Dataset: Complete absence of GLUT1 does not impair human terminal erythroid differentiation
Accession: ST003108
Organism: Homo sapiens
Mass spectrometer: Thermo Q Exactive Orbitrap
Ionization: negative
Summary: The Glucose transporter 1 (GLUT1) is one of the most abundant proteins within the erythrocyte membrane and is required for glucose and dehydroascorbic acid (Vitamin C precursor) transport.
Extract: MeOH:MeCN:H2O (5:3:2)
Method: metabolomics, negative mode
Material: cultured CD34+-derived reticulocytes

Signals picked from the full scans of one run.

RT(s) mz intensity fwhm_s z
226 280.8661 8.1e4 1 -
226 242.9030 7.7e4 2 -
226 279.8701 7.3e4 2 -
226 115.0750 7.2e4 14 -
226 378.8515 7.0e4 2 -
226 96.9585 1.2e6 3 -
226 238.9114 5.9e5 3 -
226 376.2257 2.0e5 4 1
226 202.9448 1.8e5 3 -
226 354.8519 1.5e5 3 1
226 142.9776 8.0e4 5 -
227 236.9156 6.9e5 3 -
227 98.9704 4.1e5 4 -
227 172.9569 2.6e5 12 -
227 96.9747 2.5e5 3 -
227 378.2413 1.5e6 3 1
227 191.0188 8.8e4 12 -
228 94.9790 5.2e5 9 -
228 240.8704 1.5e5 8 -
228 76.9684 1.3e5 8 -
228 88.9865 1.2e5 7 -
228 234.8718 9.1e4 7 -
228 162.8923 8.7e4 7 -
228 238.8697 9.5e4 7 -
228 237.8708 9.3e4 7 -
229 114.9348 2.4e5 8 -
229 116.9326 1.1e5 6 -
229 380.2572 2.9e5 3 1
229 216.8532 1.3e5 13 -
229 166.9740 8.0e4 7 -
230 264.9518 2.8e5 8 1
231 96.9681 3.8e5 11 -
232 78.9574 1.4e5 10 -
232 174.9459 8.8e4 9 -
232 176.9349 7.6e4 10 -
241 141.0156 2.0e5 10 1
241 126.9999 1.8e5 12 1
241 99.0048 9.5e4 11 1
242 162.9590 1.1e5 10 -
243 204.9699 1.0e5 10 1
